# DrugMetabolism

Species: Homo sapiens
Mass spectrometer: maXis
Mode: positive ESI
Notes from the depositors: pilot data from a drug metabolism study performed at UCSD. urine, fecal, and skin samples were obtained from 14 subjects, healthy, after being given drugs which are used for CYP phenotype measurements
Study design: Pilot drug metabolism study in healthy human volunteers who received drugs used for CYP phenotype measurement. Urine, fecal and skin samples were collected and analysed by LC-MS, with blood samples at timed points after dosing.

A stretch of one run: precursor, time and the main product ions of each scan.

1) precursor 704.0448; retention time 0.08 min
393.9940	6
513.7000	4
521.2369	4
535.8573	5
581.9990	4
610.8920	4
636.8482	4
644.0132	100
645.0162	13
646.0215	7

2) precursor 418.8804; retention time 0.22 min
158.9632	27
199.9884	18
216.9244	94
220.9348	20
222.8676	23
226.9517	100
232.8967	20
288.9223	22
375.0057	22
381.0219	26

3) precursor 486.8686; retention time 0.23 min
90.9776	23
96.9213	38
98.9192	42
158.9657	70
186.9144	26
216.9233	88
224.8603	24
226.9520	100
232.8976	70
403.0057	29

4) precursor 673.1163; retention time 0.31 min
160.0693	4
315.0798	63
316.0854	6
323.0401	4
331.0535	18
337.0602	49
338.0699	6
377.0135	6
381.0266	28
673.1178	100

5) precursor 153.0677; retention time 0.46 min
136.0401	19
153.0671	100

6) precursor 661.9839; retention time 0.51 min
149.0170	14
203.0554	16
315.0550	21
315.0818	100
316.0474	12
316.0924	14
370.0089	12
491.0019	13
622.0289	22
659.9783	71

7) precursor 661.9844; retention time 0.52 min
185.0365	12
315.0813	100
316.1301	10
317.1089	19
387.0442	13
465.9568	10
591.9860	14
622.0336	28
646.0065	10
659.9802	63

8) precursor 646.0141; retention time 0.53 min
293.0988	15
315.0732	9
353.0279	42
367.9966	9
375.0179	9
465.0515	9
509.9318	12
538.9119	10
643.9368	17
644.0068	100

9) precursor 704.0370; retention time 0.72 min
220.0789	8
352.0029	7
358.8259	7
395.7858	6
608.6868	11
608.7877	6
644.0136	100
645.0192	26
659.8457	7
676.7111	6

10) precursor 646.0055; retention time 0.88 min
472.9760	4
507.9549	3
522.0214	8
527.1162	5
570.8007	6
588.6951	5
602.6840	3
643.8969	6
644.0097	100

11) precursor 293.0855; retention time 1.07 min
88.0384	6
160.0615	100
161.0647	8
164.9232	8
205.0457	9
246.9178	6
247.1004	13
253.9767	10

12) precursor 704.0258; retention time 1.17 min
84.9131	7
418.7876	7
460.9719	6
475.8742	6
491.3046	9
554.7358	6
602.0179	9
614.7018	8
644.0120	100
645.0109	19

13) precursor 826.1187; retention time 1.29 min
146.0614	9
188.0677	6
189.0602	6
205.0955	35
394.0235	6
619.0020	7
622.0321	100
623.0333	30
637.2949	8
667.8807	9

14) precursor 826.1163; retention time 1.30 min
188.0679	34
205.0994	36
206.0962	11
445.8712	8
622.0316	100
623.0327	14
623.9983	8
624.0321	11
624.0906	8
625.0694	7

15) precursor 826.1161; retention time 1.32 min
146.0604	8
188.0688	16
189.0728	5
205.0981	31
206.0973	8
249.0612	8
506.9056	6
622.0290	100
623.0306	5
624.0289	5

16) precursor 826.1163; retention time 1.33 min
172.8980	4
188.0719	25
205.1007	17
206.1087	4
249.0715	5
455.9831	5
622.0246	100
622.2177	5
623.0341	11
644.0163	5

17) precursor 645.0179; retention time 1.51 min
135.0032	30
378.8929	29
391.0284	35
555.4164	35
606.9904	15
614.0130	20
636.0183	17
645.0228	100

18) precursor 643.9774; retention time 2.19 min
83.0237	100
278.1062	78
295.8250	76
376.0024	80
396.8516	73
524.8409	78
531.1028	88
554.5093	83
571.6332	73
622.0234	78

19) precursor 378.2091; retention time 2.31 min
169.1336	14
183.1241	12
197.1299	27
323.8242	17
324.1530	14
328.6754	100
329.1798	27
333.1902	28
334.2005	16
378.2065	64

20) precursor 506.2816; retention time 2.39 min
129.1020	17
158.0912	9
175.0726	9
216.1074	11
216.1342	11
288.1981	9
459.2448	42
488.3073	17
488.9174	9
506.2842	100

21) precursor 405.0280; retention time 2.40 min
86.0968	27
129.1018	54
159.0919	75
175.1199	28
182.0862	16
199.1839	25
271.1819	24
286.1060	17
288.2046	100
401.2881	49

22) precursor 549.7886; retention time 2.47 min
110.0706	18
169.0743	7
175.1180	8
296.1505	7
297.1536	7
324.1335	7
325.1467	5
472.2717	4
472.7430	5
549.7886	100

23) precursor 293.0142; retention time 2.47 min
132.1084	17
160.0582	7
160.1496	11
195.0877	8
217.9749	9
255.9851	7
256.9182	9
293.0159	100

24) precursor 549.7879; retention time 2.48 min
110.0702	11
187.0879	8
253.1634	7
271.1816	8
272.9164	7
296.1460	16
298.8651	7
324.1460	20
540.7868	10
549.7885	100

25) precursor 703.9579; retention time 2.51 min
138.0536	8
144.0600	12
167.0388	8
209.9298	8
228.1300	8
274.0900	15
506.8425	9
643.9659	13
644.0129	100
645.0197	14

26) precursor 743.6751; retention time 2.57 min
240.1364	14
337.1513	16
497.2073	20
504.7676	14
505.2741	16
680.3452	20
680.8355	16
737.6577	19
738.0057	26
743.6767	100

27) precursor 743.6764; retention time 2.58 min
230.0806	7
578.2982	8
648.6260	7
680.3588	12
680.8417	12
687.8697	8
737.6721	8
738.0217	6
738.3381	10
743.6772	100

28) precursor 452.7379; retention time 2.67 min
198.1232	6
235.1087	7
254.1573	6
263.1375	100
264.1444	18
312.6678	6
321.6742	8
350.1745	6
370.2007	17
452.7358	27

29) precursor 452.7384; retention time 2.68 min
120.0789	8
254.1654	10
263.1400	100
264.1352	13
321.6678	12
370.1982	15
408.2537	12
435.3377	10
443.7220	9
452.7362	17

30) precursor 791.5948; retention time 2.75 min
110.0705	69
263.1388	100
372.1700	31
400.1918	30
527.7328	32
577.2670	55
577.7706	51
788.0250	27
789.2093	27
791.5908	51

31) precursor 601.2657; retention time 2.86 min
237.0775	10
255.1122	41
285.1331	20
300.1479	15
301.1182	33
302.1665	10
411.1590	13
420.1817	11
560.6875	11
601.2722	100

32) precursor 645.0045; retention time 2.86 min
205.0809	22
414.8570	14
420.1116	14
440.0639	14
461.0127	22
464.8733	14
466.9296	17
574.7451	17
641.4499	23
645.0100	100

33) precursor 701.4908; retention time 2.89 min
132.1024	9
192.1032	7
236.0825	7
400.9887	9
534.9930	7
604.7814	8
639.0360	7
644.0155	100
645.0059	14
701.4962	39

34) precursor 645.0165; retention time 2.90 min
304.9592	33
374.8229	33
430.2827	35
440.8754	44
452.8713	39
526.7350	43
563.0258	57
638.7785	47
640.8469	56
645.0118	100

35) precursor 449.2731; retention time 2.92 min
83.0209	9
280.9386	7
314.0212	7
344.9358	10
346.8665	8
377.2342	10
380.9277	9
428.0575	6
447.2409	8
449.2709	100

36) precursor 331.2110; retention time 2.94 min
95.0490	10
174.0898	6
174.9012	8
189.1630	8
238.0818	7
250.1057	9
269.1329	7
283.1441	6
304.9851	7
331.2117	100

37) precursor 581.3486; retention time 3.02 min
284.9376	8
289.1642	8
294.9606	11
299.1478	13
382.9410	8
408.2273	8
439.0064	16
459.7176	8
464.8755	8
581.3522	100

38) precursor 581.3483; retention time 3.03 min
318.8233	10
318.8746	10
358.8655	13
418.0182	10
454.8379	9
456.8636	10
492.9449	11
494.1110	10
533.2184	9
581.3447	100

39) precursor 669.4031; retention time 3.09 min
187.1470	7
350.8861	7
432.0345	10
513.0532	9
578.7515	13
621.8812	7
622.0284	21
642.8083	9
644.6824	8
669.4002	100

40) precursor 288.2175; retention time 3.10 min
85.0298	25
109.1039	9
127.1153	8
220.9317	14
229.1458	10
231.1115	8
246.9647	8
264.0560	11
271.0948	7
288.2195	100

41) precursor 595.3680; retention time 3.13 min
147.1146	11
226.9423	13
245.0983	12
404.9889	18
409.2241	14
418.8659	12
483.7503	11
516.9229	15
529.0065	11
595.3695	100

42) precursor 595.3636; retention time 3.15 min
215.0009	6
270.8639	6
346.9396	7
347.0076	12
475.9163	6
486.9462	8
501.1367	7
504.9668	9
552.9603	8
595.3684	100

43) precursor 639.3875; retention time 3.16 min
178.1177	9
282.7832	7
386.9608	9
411.0268	9
427.0044	7
431.9085	8
432.2346	13
477.9128	8
582.2191	9
639.3942	100

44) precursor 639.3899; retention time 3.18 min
266.9677	6
428.2795	5
466.2686	5
488.2851	5
510.6566	6
583.9116	5
584.2542	5
636.8114	7
637.3796	6
639.3959	100

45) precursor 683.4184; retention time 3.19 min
293.2263	6
341.0223	8
369.1529	7
391.1941	7
446.7617	7
528.8944	6
530.5144	8
570.2738	7
627.9043	7
683.4238	100

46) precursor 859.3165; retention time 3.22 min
120.0818	100
129.0993	49
130.0644	48
143.1215	27
159.0896	29
308.1745	46
419.2221	28
588.2972	42
786.4332	43
856.9578	36

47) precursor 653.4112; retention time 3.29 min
90.9783	12
120.9862	8
389.9790	10
481.2421	12
504.9004	13
515.1634	14
591.3047	14
592.0187	9
615.1718	9
653.4078	100

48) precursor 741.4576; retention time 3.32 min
86.0998	13
135.0048	10
259.0936	10
263.1737	10
266.2432	11
334.7839	14
422.9238	11
459.7525	10
603.3317	11
741.4663	100

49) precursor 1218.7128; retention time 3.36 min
167.0358	30
186.0745	29
197.0445	29
274.0939	100
275.1001	26
292.1024	63
366.1353	30
1215.2000	35
1215.3193	47
1216.9457	24

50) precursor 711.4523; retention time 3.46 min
227.1289	13
312.9551	11
328.0899	12
496.1941	12
566.9541	12
629.2397	10
670.7812	13
674.6910	12
708.7609	11
711.4540	100

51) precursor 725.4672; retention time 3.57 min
357.1122	9
539.4320	13
557.7927	10
571.8806	11
573.1002	13
602.2063	9
603.8246	10
616.9136	11
627.5267	9
725.4623	100

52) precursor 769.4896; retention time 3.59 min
80.9453	11
271.1188	17
316.1600	8
329.1074	14
380.2974	10
527.8387	9
666.3517	9
725.9761	14
766.5565	11
769.4856	100

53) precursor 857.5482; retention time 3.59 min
120.0805	25
132.9839	12
201.1320	13
256.1455	18
481.6948	14
495.3059	16
569.9883	13
644.0145	20
687.3227	14
857.5391	100

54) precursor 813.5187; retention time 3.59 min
120.0804	9
129.1359	10
253.1673	12
366.1312	12
462.2203	8
605.9310	11
625.7021	9
644.0118	13
775.2672	9
813.5168	100

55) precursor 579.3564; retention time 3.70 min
211.0895	7
215.1202	7
279.1160	10
285.1214	19
289.0945	8
296.7888	8
297.1230	100
299.1295	9
451.3157	9
472.2261	7

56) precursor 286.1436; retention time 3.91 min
109.1005	12
135.0464	13
138.0621	12
201.0532	100
202.0564	43
236.1260	10
244.9944	14
279.9044	11
281.9002	10
286.1470	65

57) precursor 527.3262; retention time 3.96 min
89.0585	69
221.0660	50
224.8324	55
274.9831	59
289.0894	50
456.8796	55
461.4544	100
480.1913	60
510.7852	57
525.3005	93

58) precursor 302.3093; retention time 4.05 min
95.0852	8
112.0899	10
147.1162	10
176.1490	11
234.8988	10
236.1185	9
265.0255	8
285.1889	10
286.9402	14
302.3058	100

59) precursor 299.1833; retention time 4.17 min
121.0257	9
155.9749	9
156.0091	11
207.1788	11
216.9139	9
251.9082	12
253.1562	7
264.2102	11
271.1451	7
299.1847	100

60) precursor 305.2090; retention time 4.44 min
159.1137	11
184.8855	6
200.8807	9
219.1782	6
261.1812	7
272.0837	13
280.9205	7
281.9040	9
292.1622	9
305.2070	100

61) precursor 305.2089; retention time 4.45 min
133.1058	7
194.8695	5
203.8821	6
217.1970	9
260.7082	9
279.8896	6
301.0113	4
302.3070	5
303.3092	10
305.2091	100

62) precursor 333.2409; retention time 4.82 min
168.9924	7
190.8736	9
202.8723	9
240.2671	7
251.8476	6
289.0929	10
310.1961	9
310.9004	17
331.2624	9
333.2416	100

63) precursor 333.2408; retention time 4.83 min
161.0542	8
183.9983	8
212.0862	10
219.8703	8
220.2165	9
248.1623	8
263.1092	8
296.9870	17
331.1797	9
333.2429	100

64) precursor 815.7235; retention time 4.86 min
184.0726	100
227.0564	8
268.9608	8
335.1805	8
488.4963	9
520.9391	9
588.9463	10
784.3221	9
813.6826	19
814.1179	8

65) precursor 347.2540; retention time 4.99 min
174.0077	13
192.8052	9
200.0211	5
202.8950	10
305.1820	5
309.2560	9
347.2534	100

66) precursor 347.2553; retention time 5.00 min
77.0051	5
132.9444	6
175.1071	6
247.2019	6
251.1470	5
285.9522	5
302.0275	6
345.1573	6
345.2321	6
347.2549	100

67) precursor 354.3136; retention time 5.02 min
99.0635	15
111.0594	15
113.0776	18
133.9695	14
139.1487	12
313.2941	47
331.3054	100
332.3106	24
336.2910	17
354.3163	34

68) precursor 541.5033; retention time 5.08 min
119.0289	11
201.0546	11
344.9114	10
369.9884	13
410.3959	11
480.0130	11
499.2855	12
523.4870	21
539.2961	11
541.4995	100

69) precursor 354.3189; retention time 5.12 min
75.0239	13
117.0717	13
131.0869	9
295.2817	14
313.2960	30
322.3264	9
331.3051	100
332.3038	18
336.3021	11
354.3218	25

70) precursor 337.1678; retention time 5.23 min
170.9980	14
181.0306	11
184.9859	11
189.0064	15
195.0730	10
199.0045	11
215.0268	12
225.0444	23
254.0765	8
337.1687	100

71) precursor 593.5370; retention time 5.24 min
162.9048	11
163.9108	10
245.2240	10
309.2085	9
323.2369	11
427.3459	10
575.5186	53
576.5238	17
591.4100	9
593.5370	100

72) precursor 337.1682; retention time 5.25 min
170.9953	8
174.9892	8
185.0112	9
199.0274	10
203.0245	7
229.0441	8
239.0578	13
253.0742	6
335.1504	16
337.1675	100

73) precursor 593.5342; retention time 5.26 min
109.0947	11
193.1990	10
323.2459	15
337.1263	12
359.2626	12
425.1424	11
575.5244	41
576.5246	14
591.2713	11
593.5300	100

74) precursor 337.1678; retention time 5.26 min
165.0209	8
170.9947	11
174.9924	12
177.0184	7
185.0082	15
189.0073	18
239.0558	13
240.0600	12
335.1306	13
337.1710	100

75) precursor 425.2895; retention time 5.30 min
111.1187	10
121.1131	22
167.0517	12
257.2239	12
309.7943	11
328.8226	9
359.3301	14
366.1761	9
387.3274	9
425.2867	100

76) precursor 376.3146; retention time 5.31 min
95.0855	41
191.0177	55
203.0154	52
237.0407	66
279.0907	62
310.8759	50
332.9677	54
337.1620	100
352.1711	48
374.4073	54

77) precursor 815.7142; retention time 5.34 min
125.0012	4
184.0736	100
185.0746	5
187.0784	3
463.3442	3
472.5581	2
475.0095	2
812.6021	2
813.6750	13
815.7026	10

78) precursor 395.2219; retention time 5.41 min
170.9934	30
175.0043	18
185.0130	19
313.1711	83
331.1787	100
333.1721	17
349.1887	75
367.2064	66
369.1904	38
372.2054	38

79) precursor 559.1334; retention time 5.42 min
281.1767	9
301.2122	19
337.2401	18
339.2507	23
357.0732	8
371.0948	9
383.1742	8
525.3115	10
557.3908	11
559.1312	100

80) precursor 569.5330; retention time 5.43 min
282.2803	4
284.2948	3
310.3152	4
517.4658	3
551.5231	9
552.5239	6
553.5251	4
566.6031	3
567.3857	4
569.5332	100

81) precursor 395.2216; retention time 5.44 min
189.0182	25
199.0014	79
313.1673	51
331.1795	33
333.1724	24
349.1909	100
351.1880	32
367.1990	69
369.1912	31
372.2041	31

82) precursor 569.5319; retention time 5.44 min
283.2783	3
317.2513	6
322.2741	3
327.3338	4
401.1520	3
502.6608	3
551.5257	8
552.5164	5
566.5883	5
569.5330	100

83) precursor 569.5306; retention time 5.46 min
254.9252	9
266.8570	11
282.2755	12
311.3046	13
394.1170	11
525.3014	10
549.4780	10
551.5306	11
567.5804	12
569.5317	100

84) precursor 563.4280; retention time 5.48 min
247.1662	5
275.9763	6
282.2790	8
299.3072	12
310.3146	20
339.2491	42
340.2576	32
515.1599	6
561.4272	8
563.4324	100

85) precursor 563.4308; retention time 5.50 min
265.2507	24
300.3125	14
301.2205	11
310.3142	24
339.2504	39
340.2536	10
421.1181	12
431.2992	12
561.3940	12
563.4326	100

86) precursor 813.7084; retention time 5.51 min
184.0740	100
185.0816	3
186.8849	3
261.0671	2
810.6010	4
811.6000	4

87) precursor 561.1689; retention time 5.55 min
283.1850	34
299.2693	29
310.3076	67
339.2522	100
340.2538	40
341.3084	62
505.1421	34
531.1733	28
559.1257	30
559.5179	29

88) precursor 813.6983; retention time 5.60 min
125.0025	2
184.0739	100
185.0786	5
383.7206	3
494.3389	2
810.6020	4
813.6862	17

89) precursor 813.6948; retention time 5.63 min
184.0731	100
185.0737	12
810.5996	5
811.6154	5

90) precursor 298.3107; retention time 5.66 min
179.1433	9
180.9180	8
192.8764	6
203.8271	6
215.8900	7
230.9250	7
256.9167	17
274.0906	6
274.9077	10
298.3143	100

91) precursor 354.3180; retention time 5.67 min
77.0036	16
129.0723	13
131.0877	26
147.0835	15
149.0938	11
295.2782	24
331.3047	100
332.3010	23
349.3198	31
354.3144	49

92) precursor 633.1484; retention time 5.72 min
191.9093	6
207.0310	7
223.0609	9
283.0469	10
355.0709	7
357.0682	7
373.0896	10
429.0901	6
631.4681	6
633.1523	100

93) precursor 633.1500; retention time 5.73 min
224.0642	4
299.0791	3
355.0742	4
357.0725	7
371.0955	4
372.0948	7
373.1005	9
374.0931	5
375.0889	3
633.1494	100

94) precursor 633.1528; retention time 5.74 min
316.1435	6
331.1024	7
332.1120	7
371.1021	8
373.0982	6
375.0838	7
447.1209	6
630.2381	7
631.2480	7
633.1492	100

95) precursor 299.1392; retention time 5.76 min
197.1128	4
213.1059	5
225.1001	4
251.9237	7
255.1158	4
255.1450	5
257.1242	4
271.1600	4
284.1141	4
299.1414	100

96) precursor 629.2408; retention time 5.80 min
190.9010	17
299.1172	14
331.1034	100
332.1096	20
343.1102	25
356.0761	22
373.1867	15
472.3872	16
627.5344	24
629.2362	30

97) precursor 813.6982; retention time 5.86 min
125.0018	3
184.0735	100
185.0796	4
256.8287	2
810.6017	7
811.5961	2

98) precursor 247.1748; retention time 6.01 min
80.9502	14
124.0871	100
125.0889	11
148.0711	5
189.1107	5
194.8690	4
206.0621	6
206.1378	8
207.0684	6
229.0261	5

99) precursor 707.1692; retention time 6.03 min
283.0498	4
299.0815	4
355.0679	6
356.0655	3
357.0640	3
374.0921	5
446.1144	3
520.8663	3
588.3772	3
707.1687	100

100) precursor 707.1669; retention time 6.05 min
223.0624	7
224.0611	4
282.0530	5
299.0647	5
300.0617	5
371.0964	4
372.0986	4
373.0947	4
447.1147	6
707.1677	100
